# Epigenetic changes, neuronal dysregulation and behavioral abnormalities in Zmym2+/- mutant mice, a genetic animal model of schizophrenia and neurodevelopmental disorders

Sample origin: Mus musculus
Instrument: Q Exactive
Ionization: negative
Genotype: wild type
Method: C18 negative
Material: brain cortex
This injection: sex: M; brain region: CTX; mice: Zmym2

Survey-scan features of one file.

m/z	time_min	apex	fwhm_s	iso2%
138.971	10.21	3.2e5	18	-
152.986	10.22	2.9e5	51	-
118.918	10.23	7.4e5	3	-
89.024	10.25	7.2e5	2	-
112.986	10.28	1.0e6	3	-
266.103	10.28	5.0e5	11	-
140.986	10.28	4.0e5	2	-
89.024	10.29	6.6e5	4	-
118.918	10.30	7.6e5	2	-
122.976	10.33	8.6e5	1	-
140.986	10.36	3.9e5	1	-
112.986	10.36	1.1e6	4	-
117.929	10.36	4.9e5	3	-
117.929	10.38	4.8e5	3	-
112.986	10.39	1.1e6	3	-
140.986	10.39	4.0e5	3	-
122.976	10.40	8.5e5	2	-
118.918	10.42	8.6e5	10	-
140.986	10.42	3.8e5	2	-
112.986	10.45	9.9e5	3	-
122.976	10.45	8.2e5	2	-
118.918	10.48	7.6e5	1	-
140.986	10.53	3.9e5	5	-
112.986	10.53	1.1e6	4	-
118.918	10.53	8.3e5	3	-
89.024	10.53	7.0e5	17	-
129.976	10.53	6.1e5	474	-
122.000	10.53	4.3e5	26	-
122.976	10.54	8.8e5	6	-
450.262	10.54	3.0e5	11	-
279.196	10.56	9.2e5	11	-
485.145	10.56	4.2e5	7	-
122.976	10.58	8.6e5	1	-
112.986	10.58	1.0e6	4	-
538.314	10.60	7.7e5	13	6
112.986	10.65	1.1e6	5	-
122.976	10.65	8.3e5	5	-
89.024	10.68	6.6e5	5	-
122.976	10.69	8.3e5	2	-
140.986	10.69	3.7e5	2	-
118.918	10.70	8.5e5	4	-
117.929	10.72	5.5e5	4	-
140.986	10.72	3.5e5	2	-
118.918	10.74	8.1e5	2	-
122.976	10.74	8.5e5	3	-
89.024	10.74	6.7e5	6	-
112.986	10.75	1.1e6	4	-
174.956	10.75	1.3e6	58	-
188.971	10.75	7.2e5	331	-
151.015	10.75	6.2e5	119	-
117.929	10.76	4.4e5	2	-
122.976	10.78	8.6e5	3	-
140.986	10.78	3.7e5	2	-
112.986	10.79	1.0e6	6	-
285.207	10.80	7.2e5	11	-
122.976	10.83	8.5e5	4	-
277.181	10.87	8.4e5	11	-
89.024	10.88	6.5e5	5	-
140.986	10.89	3.7e5	3	-
122.976	10.91	8.8e5	2	-
98.956	10.92	3.6e5	104	-
106.041	10.92	3.2e5	2	-
89.024	10.92	6.7e5	7	5
112.986	10.94	1.1e6	7	-
118.918	10.95	9.2e5	13	-
122.976	10.95	9.0e5	5	-
122.000	10.95	5.5e5	26	-
140.986	10.95	3.8e5	4	-
315.254	10.96	5.8e5	7	-
117.929	10.98	5.7e5	12	-
112.986	11.01	8.8e5	3	-
476.277	11.01	4.1e5	6	-
609.255	11.02	6.7e5	6	-
622.244	11.02	4.1e5	10	11
592.264	11.03	1.5e6	6	8
122.976	11.03	9.1e5	3	-
118.918	11.05	9.0e5	3	-
89.024	11.05	6.2e5	3	-
568.265	11.06	7.4e5	7	7
106.041	11.07	4.8e5	2	-
564.330	11.07	8.5e5	10	-
122.976	11.08	8.8e5	3	-
118.918	11.10	9.9e5	3	-
629.320	11.10	4.3e5	10	-
122.976	11.11	1.1e6	2	-
605.320	11.11	6.0e5	5	-
140.986	11.11	3.9e5	9	-
656.317	11.11	3.9e5	5	-
118.918	11.11	1.2e6	3	-
112.986	11.11	1.1e6	3	-
491.869	11.13	3.6e5	7	-
318.904	11.14	1.0e6	10	54
430.870	11.14	1.3e6	10	41
472.881	11.14	6.7e5	10	-
474.878	11.15	1.4e6	10	-
476.875	11.15	1.1e6	10	45
426.876	11.15	8.2e5	8	-
428.873	11.15	1.5e6	10	-
316.907	11.15	8.1e5	10	-
112.986	11.16	9.0e5	3	-
122.976	11.17	9.9e5	3	-
118.918	11.18	1.0e6	16	-
140.986	11.18	3.7e5	5	-
122.976	11.19	9.8e5	5	-
452.278	11.21	1.7e6	6	-
89.024	11.21	6.3e5	11	-
291.160	11.21	5.7e5	11	-
557.320	11.26	1.1e6	8	-
608.317	11.26	6.4e5	10	7
480.309	11.26	3.7e5	9	-
592.291	11.26	3.3e5	7	-
554.345	11.27	4.0e5	6	-
530.301	11.28	4.5e5	7	33
112.986	11.29	1.0e6	8	-
122.976	11.29	8.5e5	2	-
140.986	11.29	3.3e5	4	-
271.228	11.31	6.7e5	15	-
106.041	11.31	3.2e5	1	-
112.986	11.32	9.2e5	2	-
140.986	11.34	3.2e5	4	-
271.993	11.35	7.9e5	11	-
117.929	11.35	5.7e5	24	-
273.990	11.36	7.6e5	12	-
122.976	11.37	8.3e5	7	-
229.006	11.39	3.3e5	9	-
122.976	11.40	8.0e5	2	-
227.007	11.40	3.3e5	11	-
89.024	11.42	6.2e5	6	-
112.986	11.43	9.8e5	4	-
118.918	11.43	9.0e5	1	-
106.041	11.47	8.0e5	1	-
520.265	11.47	6.3e5	4	-
118.918	11.47	9.2e5	11	-
140.986	11.48	3.2e5	5	-
112.986	11.49	8.7e5	2	-
122.976	11.49	8.7e5	2	-
112.986	11.51	8.3e5	4	-
122.000	11.51	5.9e5	25	-
612.260	11.52	5.1e5	11	-
122.976	11.52	9.8e5	4	-
140.986	11.52	3.7e5	2	-
676.305	11.53	5.4e5	11	11
559.326	11.53	3.4e5	5	-
502.293	11.53	3.1e5	5	-
480.309	11.53	2.6e6	7	5
554.345	11.53	2.5e6	10	5
530.301	11.53	2.2e6	9	31
592.291	11.53	1.6e6	11	6
609.320	11.53	8.5e5	11	6
625.308	11.53	6.1e5	12	-
622.333	11.53	4.0e5	11	-
598.288	11.53	3.1e5	10	35
558.323	11.54	1.5e6	9	-
89.024	11.54	6.6e5	7	-
156.996	11.55	3.4e5	2	-
122.976	11.56	9.7e5	5	-
239.067	11.56	7.4e5	11	-
112.986	11.56	6.7e5	2	-
584.319	11.56	6.5e5	9	-
590.345	11.58	3.1e5	7	-
140.986	11.60	3.4e5	4	-
117.019	11.60	3.3e5	108	-
106.005	11.60	4.1e5	104	-
118.918	11.63	7.1e5	2	-
140.986	11.64	3.3e5	5	-
122.976	11.67	9.2e5	3	-
295.227	11.67	3.4e5	6	-
122.976	11.71	8.6e5	2	-
89.024	11.71	6.0e5	3	-
526.293	11.72	4.8e5	5	-
112.986	11.72	9.0e5	6	-
122.976	11.73	8.9e5	3	-
140.986	11.73	3.0e5	2	-
89.024	11.76	5.6e5	1	-
269.212	11.78	6.0e5	24	-
89.024	11.81	5.9e5	3	-
117.929	11.81	5.2e5	4	-
129.976	11.81	4.7e5	28	-
233.154	11.83	1.1e6	11	-
106.041	11.84	4.4e5	1	-
118.918	11.85	1.0e6	4	-
89.024	11.85	6.0e5	2	-
834.529	11.85	4.1e5	181	-
118.918	11.87	8.5e5	1	-
546.280	11.87	4.9e5	6	6
106.005	11.87	4.2e5	5	-
122.976	11.88	8.4e5	2	-
89.024	11.88	6.0e5	4	-
106.041	11.88	6.4e5	1	-
634.333	11.91	8.3e5	11	8
583.335	11.91	1.5e6	10	-
122.976	11.91	8.5e5	1	-
580.361	11.91	6.4e5	9	-
556.317	11.91	5.8e5	11	-
618.307	11.91	3.9e5	9	-
506.324	11.92	5.7e5	9	-
584.339	11.93	4.4e5	9	-
89.024	11.93	6.2e5	1	-
117.929	11.93	5.2e5	5	-
118.918	11.94	6.6e5	3	-
122.976	11.95	9.0e5	3	-
112.986	11.95	8.9e5	4	-
106.041	11.95	3.3e5	2	-
140.986	11.95	2.9e5	2	-
89.024	11.96	6.1e5	11	-
118.918	11.97	7.4e5	3	-
112.986	11.99	9.3e5	6	-
319.227	11.99	8.1e5	6	-
122.976	11.99	8.4e5	2	-
122.976	12.03	8.5e5	2	-
528.309	12.05	2.5e6	6	5
117.929	12.05	5.3e5	8	-
106.005	12.07	4.4e5	14	-
106.041	12.07	4.7e5	1	-
106.005	12.12	4.1e5	3	-
89.024	12.14	5.4e5	2	-
117.929	12.15	5.2e5	3	-
122.976	12.17	8.5e5	7	-
112.986	12.18	9.8e5	11	-
118.918	12.19	8.4e5	13	-
106.041	12.21	9.9e5	1	-
89.024	12.22	5.7e5	6	-
106.041	12.23	8.7e5	1	-
554.346	12.23	3.2e5	7	9
462.299	12.24	2.6e6	11	3
277.144	12.24	3.0e5	6	-
106.005	12.24	4.6e5	7	-
106.041	12.26	3.4e5	2	-
117.929	12.27	5.0e5	1	-
112.986	12.28	9.7e5	1	-
122.976	12.28	8.6e5	4	-
117.929	12.28	5.5e5	4	-
112.986	12.29	9.0e5	3	-
106.005	12.30	4.4e5	4	-
118.918	12.30	8.7e5	8	-
122.976	12.31	8.5e5	5	-
89.024	12.31	5.6e5	6	-
112.986	12.33	8.6e5	3	-
118.918	12.34	7.7e5	2	-
297.243	12.35	3.3e5	29	-
117.929	12.39	6.1e5	4	-
89.024	12.39	5.5e5	4	-
106.005	12.39	4.8e5	3	-
112.986	12.39	8.5e5	1	-
122.976	12.39	8.0e5	4	-
118.918	12.39	7.7e5	2	-
106.041	12.40	3.9e5	2	-
112.986	12.41	9.7e5	5	-
112.986	12.43	8.3e5	2	-
112.986	12.45	8.7e5	2	-
106.005	12.45	4.6e5	3	-
118.918	12.46	7.6e5	4	-
89.024	12.47	5.7e5	3	-
106.005	12.48	4.8e5	1	-
117.929	12.51	5.5e5	5	-
118.918	12.52	7.6e5	4	-
106.005	12.52	4.8e5	3	-
89.024	12.52	5.5e5	6	-
106.041	12.53	4.8e5	2	-
199.170	12.54	4.0e5	7	-
106.005	12.55	4.8e5	2	-
112.986	12.56	9.2e5	6	-
106.041	12.57	7.0e5	1	-
117.929	12.57	5.2e5	3	-
118.918	12.58	7.2e5	2	-
480.309	12.60	2.7e6	8	4
117.929	12.60	5.5e5	2	-
118.918	12.61	6.9e5	2	-
112.986	12.65	8.7e5	3	-
106.005	12.67	4.9e5	6	-
568.361	12.67	2.0e6	7	6
117.929	12.67	5.7e5	3	-
89.024	12.67	5.6e5	7	-
106.041	12.69	1.1e6	2	-
112.986	12.70	9.4e5	2	-
826.560	12.70	8.6e5	143	-
778.559	12.70	7.8e5	162	-
832.606	12.70	3.2e5	132	-
89.024	12.71	5.4e5	3	-
112.986	12.73	9.6e5	4	-
118.918	12.73	6.6e5	6	-
106.005	12.73	5.5e5	4	-
117.929	12.73	5.6e5	4	-
106.041	12.74	3.7e5	2	-
117.929	12.75	5.5e5	4	-
89.024	12.79	5.6e5	6	-
112.986	12.79	9.6e5	3	-
827.563	12.79	4.3e5	143	-
779.563	12.79	4.0e5	121	-
106.041	12.82	4.3e5	1	-
299.259	12.83	9.7e5	11	-
250.145	12.83	1.6e6	10	-
112.986	12.83	9.7e5	2	-
118.918	12.84	5.9e5	13	-
117.929	12.84	5.8e5	5	-
122.976	12.87	9.3e5	10	-
548.296	12.87	8.9e5	6	-
269.212	12.87	3.8e5	8	-
565.286	12.87	3.6e5	5	-
112.986	12.87	9.2e5	4	-
106.041	12.91	1.8e6	2	-
151.015	12.91	1.0e6	118	-
112.986	12.94	8.6e5	2	-
636.348	12.94	6.4e5	6	6
508.339	12.94	4.3e5	7	-
582.376	12.94	6.9e5	7	6
129.976	12.94	3.5e5	1	-
117.929	12.95	5.4e5	5	-
585.351	12.95	1.4e6	7	-
558.332	12.95	5.0e5	9	29
122.976	12.96	7.7e5	1	-
89.024	12.96	6.5e5	8	-
106.005	12.99	5.7e5	2	-
112.986	12.99	8.9e5	1	-
89.024	12.99	6.0e5	2	-
276.160	13.01	1.6e6	9	-
106.041	13.03	1.6e6	1	-
122.976	13.05	9.1e5	4	-
117.929	13.05	5.5e5	3	-
112.986	13.05	9.4e5	7	-
106.005	13.05	5.7e5	4	-
122.000	13.07	9.1e5	95	-
106.005	13.07	6.1e5	3	-
89.024	13.07	5.9e5	2	-
117.929	13.07	5.8e5	1	-
117.929	13.09	5.5e5	2	-
299.201	13.09	3.7e5	7	-
806.582	13.10	4.9e5	154	-
106.041	13.10	1.4e6	1	-
122.976	13.10	8.5e5	1	-
117.929	13.11	5.3e5	3	-
89.024	13.13	6.0e5	8	-
118.918	13.13	4.9e5	25	-
122.000	13.14	9.6e5	8	-
106.005	13.16	6.0e5	3	-
117.929	13.16	5.9e5	3	-
106.041	13.17	1.5e6	1	-
112.986	13.18	1.0e6	4	-
297.243	13.19	4.4e5	22	-
106.005	13.19	6.1e5	3	-
117.929	13.21	5.8e5	4	-
106.041	13.22	1.9e6	2	-
83.025	13.22	3.6e5	2	-
776.544	13.24	8.1e5	129	-
746.512	13.24	7.6e5	128	-
89.024	13.24	5.8e5	2	-
122.000	13.27	9.9e5	2	-
117.929	13.27	5.8e5	2	-
269.212	13.29	3.5e5	10	-
112.986	13.29	1.0e6	1	-
106.041	13.30	1.8e6	2	-
469.211	13.31	3.7e5	8	10
89.024	13.32	6.1e5	6	-
106.005	13.34	6.7e5	10	-
117.929	13.34	5.9e5	4	-
106.041	13.35	1.6e6	2	-
271.228	13.37	3.3e5	8	-
117.929	13.38	5.7e5	4	-
83.025	13.42	5.1e5	1	-
112.986	13.44	1.1e6	2	-
106.041	13.45	1.8e6	1	-
127.001	13.50	3.4e5	2	-
118.918	13.52	3.3e5	39	-
117.929	13.54	5.6e5	3	-
106.041	13.57	1.7e6	1	-
112.986	13.58	1.1e6	3	-
106.041	13.61	2.4e6	1	-
112.986	13.63	1.0e6	2	-
117.929	13.65	6.1e5	10	-
766.539	13.65	5.5e5	126	-
790.538	13.65	9.0e5	133	14
530.283	13.65	4.2e5	5	-
145.051	13.66	3.0e5	3	-
529.280	13.66	1.2e6	5	-
107.036	13.67	4.5e5	1	-
129.976	13.67	4.5e5	56	-
106.005	13.68	8.0e5	7	-
773.581	13.70	3.0e5	58	-
145.052	13.70	3.0e5	3	-
130.041	13.70	2.9e5	2	-
83.025	13.71	9.3e5	1	-
109.041	13.71	5.5e5	1	-
107.036	13.71	4.3e5	1	-
107.044	13.71	3.0e5	1	-
112.986	13.72	1.1e6	2	-
106.041	13.76	1.8e6	1	-
83.025	13.76	5.4e5	2	-
301.217	13.78	1.7e6	7	2
112.986	13.79	1.1e6	2	-
127.001	13.80	3.6e5	2	-
117.929	13.81	5.7e5	4	-
112.986	13.82	1.2e6	1	-
127.001	13.82	4.3e5	3	-
112.986	13.86	1.1e6	2	-
369.159	13.87	5.7e5	9	-
117.929	13.87	5.5e5	4	-
83.025	13.87	1.1e6	1	-
107.036	13.87	7.1e5	1	-
109.041	13.87	5.1e5	1	-
145.052	13.87	4.3e5	1	-
